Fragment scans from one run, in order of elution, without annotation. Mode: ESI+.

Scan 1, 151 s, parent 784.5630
```
215.1372:99
300.1885:15
300.3738:9
457.3404:45
593.3989:88
684.3497:5
761.7542:67
784.5634:1000
```

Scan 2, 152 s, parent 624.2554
```
270.1100:44
437.2744:126
490.2411:11
593.5228:29
604.2884:25
608.3707:12
609.1596:37
624.2562:1000
```

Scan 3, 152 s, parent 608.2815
```
122.0306:63
270.1064:11
608.2819:1000
```

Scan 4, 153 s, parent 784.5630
```
171.1486:28
215.1359:23
296.9100:48
328.2194:15
441.2959:21
758.4550:19
763.4013:16
784.5620:1000
```

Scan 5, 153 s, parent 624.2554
```
340.1812:24
415.1578:35
479.7738:32
581.6292:25
624.2589:1000
```

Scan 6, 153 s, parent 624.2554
```
239.1353:1000
270.1067:915
335.7922:103
473.1321:521
490.0409:580
582.2769:122
610.2921:984
```

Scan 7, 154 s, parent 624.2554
```
579.9581:81
580.6753:52
606.2674:9
609.6656:83
624.2584:1000
```

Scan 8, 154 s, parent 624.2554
```
96.0419:400
225.1951:426
284.1923:348
350.8862:419
363.1758:1000
363.9031:47
526.1796:277
534.1329:229
610.1791:624
624.2550:875
```

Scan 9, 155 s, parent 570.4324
```
246.1446:119
247.0123:66
286.1501:327
312.2269:289
511.2154:48
524.2994:153
542.3046:469
549.8079:230
553.5710:153
570.4310:1000
```

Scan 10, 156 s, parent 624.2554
```
118.9706:198
270.1009:77
578.8252:29
580.0882:18
607.6254:18
611.7392:62
624.2545:1000
```

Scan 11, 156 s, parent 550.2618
```
414.7003:17
438.7868:76
462.2251:61
509.2103:83
533.7233:65
550.2615:1000
```

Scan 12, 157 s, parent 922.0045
```
764.5540:192
879.5817:24
880.1636:8
904.4800:18
905.5254:55
922.0061:1000
```

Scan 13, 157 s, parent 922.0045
```
554.2406:83
736.4994:34
763.6381:177
763.6898:40
789.9932:19
803.0272:37
922.0028:1000
```

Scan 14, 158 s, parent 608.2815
```
340.1872:37
497.0379:80
504.2060:28
526.3540:46
540.6993:32
547.6713:47
564.0966:55
602.7183:33
608.2827:1000
```

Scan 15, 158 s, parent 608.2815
```
58.0641:44
96.0435:205
301.9176:33
309.1714:54
333.8123:61
338.2096:16
352.0619:126
374.1782:20
474.2253:27
520.2260:129
543.0685:47
561.1952:59
591.2796:35
592.2872:76
593.2867:62
608.2814:1000
```

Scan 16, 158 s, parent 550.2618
```
214.1508:111
350.0647:13
503.9803:116
506.2916:105
514.2822:11
522.2571:29
550.2618:1000
```

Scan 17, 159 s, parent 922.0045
```
215.9697:98
236.9580:276
655.9894:38
819.4730:28
922.0104:1000
```

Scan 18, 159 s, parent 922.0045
```
90.0157:184
155.9806:127
236.9593:52
281.0589:56
297.9282:102
319.9371:141
477.1469:38
545.9539:184
565.9627:417
649.9705:276
657.9672:220
677.9764:124
769.9876:90
789.9786:114
791.9852:120
833.8898:45
922.0073:1000
```

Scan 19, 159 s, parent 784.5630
```
187.1411:41
594.4036:22
625.2952:34
712.5025:10
781.9771:34
784.5622:1000
```

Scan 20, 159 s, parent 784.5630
```
103.0927:87
112.0761:53
157.1328:97
174.1577:279
187.1449:99
199.1452:34
199.1794:223
215.1380:1000
216.1407:166
259.2121:35
282.1805:56
328.2260:472
329.2218:50
340.2191:91
344.2635:86
385.2447:54
386.2527:53
413.2864:53
413.3074:78
441.3060:80
442.3064:74
480.3165:61
481.3202:42
482.3306:54
499.3745:53
510.3500:36
526.3594:122
527.3614:87
528.3710:63
531.7510:142
566.4017:46
593.3975:186
594.3972:139
685.3175:44
739.5012:72
784.5634:501
```

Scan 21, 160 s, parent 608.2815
```
465.1705:76
575.7606:55
578.2670:11
593.3958:25
608.2802:1000
```

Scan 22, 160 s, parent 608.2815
```
90.9748:60
144.0654:73
334.1577:84
409.2017:85
411.1811:96
460.2175:30
592.2959:113
594.3084:102
608.2791:1000
```

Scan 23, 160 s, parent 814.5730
```
396.2676:145
526.3561:229
597.3903:197
780.5875:20
814.5750:1000
```

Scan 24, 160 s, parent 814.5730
```
100.0752:207
102.0914:406
199.1807:434
204.1689:190
211.1431:328
215.1385:1000
216.7669:84
282.2157:418
289.2216:326
312.2221:266
325.0854:19
328.2222:964
328.2823:195
329.2338:81
370.2504:305
397.2713:92
499.3661:87
545.7924:49
744.4626:461
```

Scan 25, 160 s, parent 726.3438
```
456.2542:125
583.6001:122
608.5164:104
682.9719:267
708.3500:78
726.3456:1000
```

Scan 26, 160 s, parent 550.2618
```
492.8412:69
527.3201:33
532.1912:120
550.2563:1000
```

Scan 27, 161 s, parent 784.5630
```
86.0961:424
157.1358:187
204.1682:60
214.1538:390
215.1387:143
227.1706:58
310.2099:267
312.2288:141
325.3678:67
328.2239:1000
340.2263:67
369.2472:57
395.3013:66
396.2673:155
413.2654:94
414.3088:154
441.3098:179
457.3477:59
458.3488:183
481.3127:167
498.3518:92
508.3473:135
526.3593:487
527.3674:55
528.6216:73
570.4296:93
575.1778:92
593.3958:103
597.4220:116
611.4173:53
703.0507:52
740.5042:208
746.3502:160
754.7179:59
763.2575:76
784.5649:819
```

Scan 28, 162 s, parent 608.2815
```
419.8099:53
488.2082:45
526.3549:31
608.2830:1000
```

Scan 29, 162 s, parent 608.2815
```
86.0950:604
268.1225:74
279.1473:63
337.0415:87
363.1735:125
409.7870:281
451.2791:198
501.2000:478
532.2296:84
592.2876:361
594.2844:132
608.2825:1000
```

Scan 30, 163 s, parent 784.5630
```
58.0641:35
215.1105:56
328.2194:31
441.3039:31
526.3470:30
661.3028:10
782.5889:66
784.5644:1000
```

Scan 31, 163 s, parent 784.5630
```
112.0751:144
157.1336:133
171.9314:43
174.1587:245
187.1430:72
214.1534:72
215.1379:118
259.2134:243
261.2200:92
312.2274:86
328.2206:128
338.2416:148
344.2633:54
345.2639:103
385.2369:57
397.2781:36
413.2717:56
414.2745:118
441.3048:258
442.3112:60
443.3042:37
458.3487:109
482.2587:32
483.3767:49
508.3503:41
509.3456:63
512.3458:98
526.3539:128
527.3574:284
593.3961:49
611.4087:38
623.2813:37
650.4218:45
655.4799:37
740.5057:64
784.5597:1000
```

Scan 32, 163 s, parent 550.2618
```
212.1066:75
341.1613:44
493.1630:95
550.2608:1000
```

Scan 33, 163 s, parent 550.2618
```
143.0855:503
176.0844:315
336.1501:112
339.1590:1000
349.7656:163
393.2599:231
402.0437:119
421.1799:644
448.1913:344
466.3148:147
478.2379:272
479.1270:257
522.2734:156
522.4874:43
523.2687:682
550.2599:453
```

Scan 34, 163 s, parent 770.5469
```
246.1992:363
328.2201:675
430.9267:116
570.8436:870
611.4099:386
614.4198:179
744.4283:217
755.4573:734
755.5292:27
770.5489:1000
```

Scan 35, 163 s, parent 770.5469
```
125.1070:64
187.1447:70
215.1366:952
328.2240:1000
329.2588:30
338.2430:342
368.0995:180
371.2184:534
422.8325:415
441.3027:338
443.3191:464
480.3411:84
481.3369:111
482.3354:375
498.3577:103
526.3552:327
527.3660:504
534.7435:62
577.1910:161
594.3606:541
635.2510:214
672.3421:105
677.4796:223
706.3459:236
736.8296:609
770.5500:405
```

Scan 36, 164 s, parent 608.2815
```
606.5379:72
608.2843:1000
```

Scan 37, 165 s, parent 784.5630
```
187.1400:41
312.2267:16
328.6981:12
385.2712:38
739.5334:5
784.5615:1000
```

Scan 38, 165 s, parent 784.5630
```
86.0951:174
170.1276:124
187.1407:201
215.1374:335
227.1717:212
240.1683:149
249.0487:152
256.1569:213
259.2067:196
284.1932:115
300.1916:63
312.2267:63
318.1551:80
328.2208:680
329.2285:142
341.2332:60
369.2532:60
371.2538:57
397.2843:42
413.2790:93
413.3050:38
425.2692:43
441.3085:161
454.3007:84
482.3338:45
498.3209:30
499.3370:52
508.3435:73
522.3105:124
526.3598:313
527.3615:217
528.3662:103
593.3958:30
740.5120:52
768.5551:74
784.5651:1000
```

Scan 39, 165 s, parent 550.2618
```
323.1525:76
446.1504:62
482.2289:156
489.2248:69
506.1664:91
550.2613:1000
```

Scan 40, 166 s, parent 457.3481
```
56.0489:273
58.0665:439
86.0979:586
112.0734:1000
182.1869:701
297.7668:213
299.7418:210
377.2114:275
```

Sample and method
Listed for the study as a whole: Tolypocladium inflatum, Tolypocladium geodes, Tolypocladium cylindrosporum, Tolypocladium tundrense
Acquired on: 6545 Q-TOF LC/MS
Study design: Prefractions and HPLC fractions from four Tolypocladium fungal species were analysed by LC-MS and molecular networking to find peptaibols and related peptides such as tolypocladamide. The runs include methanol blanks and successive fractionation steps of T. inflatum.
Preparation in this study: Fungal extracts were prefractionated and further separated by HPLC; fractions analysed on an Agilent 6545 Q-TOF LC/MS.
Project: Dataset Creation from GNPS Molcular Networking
